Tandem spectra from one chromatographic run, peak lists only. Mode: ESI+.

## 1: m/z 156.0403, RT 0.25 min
dominant (>50%): 55.9325,67.9356
major (15-50%): 51.9393,56.9639,65.0388,72.9351,141.9039

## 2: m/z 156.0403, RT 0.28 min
dominant (>50%): 56.9623
major (15-50%): 55.9333,76.0294

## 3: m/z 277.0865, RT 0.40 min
dominant (>50%): 56.0508,99.0014,150.9280
major (15-50%): 53.0358,65.0377,68.9641,93.0611,110.0631,149.1062
minor (4-15%): 56.9647

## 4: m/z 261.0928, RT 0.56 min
dominant (>50%): 54.9860,72.9361,77.0346,158.9288
major (15-50%): 55.9359,64.9663,67.0525,70.9574,81.9524,87.0024,89.0369,94.9763,129.0430
minor (4-15%): 155.9063

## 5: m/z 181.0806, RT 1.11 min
dominant (>50%): 51.0176
major (15-50%): 75.0141,77.0290,89.0297
minor (4-15%): 52.0252,52.9963,53.0315,63.0167,64.0229,65.0304,74.0070,76.0221,78.0314,87.0170,91.0443,98.0038,100.0152,101.0271,126.0350,127.0383
trace (<4%): 55.0451,72.9994,88.0194,96.0048,102.0349,103.0309

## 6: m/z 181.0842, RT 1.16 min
dominant (>50%): 51.0169,65.0307,89.0293,113.0240,115.0399
major (15-50%): 52.0142,55.9299,63.0141,64.0249,66.0362,67.0356,72.9310,74.0089,75.0146,77.0304,78.0365,87.0102,88.0197,91.0425,114.0322
minor (4-15%): 52.0267,52.9938,55.0137,62.0092,126.0337,127.0409,136.8970,140.0298,163.0557
trace (<4%): 128.0485

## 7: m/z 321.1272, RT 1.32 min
dominant (>50%): 65.0368,81.9849,131.0189,169.0666
major (15-50%): 54.9857,66.0371,77.0369,86.0932,103.0530,110.0552,120.0824,157.0183,158.0920
minor (4-15%): 132.0753,165.0628,219.0816

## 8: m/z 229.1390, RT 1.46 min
dominant (>50%): 65.0368,91.0512
major (15-50%): 95.9173,127.0344,127.0468,156.0772
minor (4-15%): 66.0317,77.0363,92.0471,102.0514,112.9195,128.0574,201.0485

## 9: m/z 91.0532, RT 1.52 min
dominant (>50%): 50.0090
major (15-50%): 61.0005,74.0074
minor (4-15%): 59.9886,62.0056

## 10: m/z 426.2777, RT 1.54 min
dominant (>50%): 67.0470,79.0446,91.0451,94.0256,94.0494,107.0361,107.0708,158.0558,169.0355,228.0454
major (15-50%): 55.0464,57.0284,61.0189,77.0257,80.0380,81.0608,85.0535,94.0152,105.0383,114.1098,115.0091,119.0700,129.0538,140.0368,143.0316,166.0593,169.0804,170.0439,180.0696,182.0619,182.0856,203.7811,209.1096,225.0819,235.9855,355.0600

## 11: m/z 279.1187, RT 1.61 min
dominant (>50%): 51.0117,67.0458
major (15-50%): 54.0254,90.0257,126.0209,130.0193,152.0449,165.0526,166.0503
minor (4-15%): 77.0317,115.0427
trace (<4%): 121.0507

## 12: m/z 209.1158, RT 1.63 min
dominant (>50%): 77.0294
major (15-50%): 51.0176,53.0297,63.0154,64.0212,65.0291
minor (4-15%): 50.0071,52.0235,55.0113,66.0389,78.0381,79.0424,91.0454,92.0113,107.0338,116.0446,121.0110,159.0279,165.0441,176.0328
trace (<4%): 55.0433

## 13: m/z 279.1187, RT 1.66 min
dominant (>50%): 54.9828,57.0330,65.0377,77.0355
major (15-50%): 78.0446,80.9999,91.0517,92.0600,118.0595,128.0599,133.0123,151.0508,154.0745,165.0679,175.0818,184.1114
minor (4-15%): 105.0705,167.0629,179.0837,193.0710

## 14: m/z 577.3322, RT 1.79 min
dominant (>50%): 93.0688,95.0820,131.0816,159.1135,289.1377,392.2450
major (15-50%): 55.0173,81.0295,117.0705,118.0770,119.0836,120.0822,121.0652,143.0803,159.0799,183.0807,199.1436,236.1507,257.1039,280.2107,339.1279,391.2458
minor (4-15%): 143.0306,152.0596,171.1094,183.1133,189.1276,333.2198,349.1552

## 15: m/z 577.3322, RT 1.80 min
dominant (>50%): 79.0553,107.0795
major (15-50%): 76.0368,93.0661,95.0810,96.9203,109.0959,129.0742,147.1119,171.1094,196.1195,197.1223,215.1646,391.2291,577.3347
minor (4-15%): 253.8872,267.2032,276.0700,404.2528,473.2779

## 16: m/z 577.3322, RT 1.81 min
dominant (>50%): 103.0372,115.0335,147.1152
major (15-50%): 67.0505,77.0370,137.0934,143.0860,145.1019,159.1108,171.1141,207.0899,223.1496,227.1674,433.2425,459.2259,504.3007
minor (4-15%): 361.1978,391.2539
trace (<4%): 157.1012

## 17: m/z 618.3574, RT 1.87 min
dominant (>50%): 96.0763,130.0605,131.0826,140.0645,156.0375,475.2780,618.3588
major (15-50%): 67.0529,83.0906,133.0220,141.0733,243.0807,268.0982,336.0598,419.2313,504.2000,528.2742,528.3054,529.2799,530.3014,545.3246
minor (4-15%): 95.0311,158.0572,282.1411,380.1672,393.2080,544.3250

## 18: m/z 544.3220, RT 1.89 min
dominant (>50%): 82.0700,83.0464,96.0748,120.0804,173.1275,393.2481
major (15-50%): 146.0569,170.0602,245.0889,283.1759,409.1989
minor (4-15%): 148.0528

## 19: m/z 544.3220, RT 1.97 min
dominant (>50%): 80.0844,82.0958,237.2673,312.2523,312.3285
major (15-50%): 81.0932,82.1077,88.1122,159.1559,170.1494,230.2047,231.1772,346.2429,368.4229,404.4142,408.4335,469.5098
minor (4-15%): 349.1385
trace (<4%): 140.1421

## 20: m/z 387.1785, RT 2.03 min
dominant (>50%): 105.0577
major (15-50%): 77.0296,79.0450,103.0427
minor (4-15%): 51.0161,65.0301,91.0439,106.0602

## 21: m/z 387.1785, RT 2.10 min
dominant (>50%): 105.0882
major (15-50%): 77.0522,79.0681,103.0724
minor (4-15%): 67.0654,69.0466,78.0558,91.0719,93.0850,104.0779,106.0915
trace (<4%): 55.0262,65.0500,127.0738,131.1172,167.1159

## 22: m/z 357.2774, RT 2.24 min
dominant (>50%): 55.0311,67.0257,79.0205,91.0164
major (15-50%): 77.0060,81.0366,93.0303,95.0463,105.0264,107.0402,119.0352
minor (4-15%): 54.9976,57.0463,65.0109,68.0289,69.0417,80.0258,103.0107,106.0295,109.0555,115.0045,117.0186,121.0358,121.0475,131.0339,133.0425,143.0276,147.0522,159.0507,216.1277
trace (<4%): 57.0082,59.0249,85.0287,116.0138,126.9985,157.0382

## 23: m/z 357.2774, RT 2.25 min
dominant (>50%): 55.0318,67.0265,79.0219,81.0367,91.0170
major (15-50%): 77.0070,92.0217,93.0311,95.0459,105.0282,117.0192,119.0355
minor (4-15%): 56.0340,59.0235,65.0113,68.0291,69.0416,71.0190,78.0130,80.0265,82.0360,85.0307,94.0341,100.0739,103.0112,107.0403,109.0556,115.0055,129.0220,131.0308,133.0516,142.0160,143.0218,167.0284
trace (<4%): 120.0417,159.0477

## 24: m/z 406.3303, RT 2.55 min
dominant (>50%): 91.0707
major (15-50%): 57.0794,70.0782
minor (4-15%): 55.0642,88.0908,92.0744
trace (<4%): 163.1053

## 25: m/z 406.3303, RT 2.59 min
dominant (>50%): 91.0688
minor (4-15%): 57.0791,70.0760,92.0724
trace (<4%): 65.0489,88.0900

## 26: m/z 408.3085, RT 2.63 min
dominant (>50%): 91.0545,115.0516
major (15-50%): 81.0312,98.9804,107.0795,117.0628,145.1022,154.0575,179.0794,215.0226
minor (4-15%): 211.1236,359.1288

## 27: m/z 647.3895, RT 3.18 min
dominant (>50%): 57.0681,79.0522,105.0694,235.0578
major (15-50%): 77.0369,83.0467,88.0704,93.0691,106.0729,120.0898,122.0946,147.1162,391.1400
minor (4-15%): 236.0580

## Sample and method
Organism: Antarctic bacteria
Acquired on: Agilent QTOF
Medium: CGA
Dataset: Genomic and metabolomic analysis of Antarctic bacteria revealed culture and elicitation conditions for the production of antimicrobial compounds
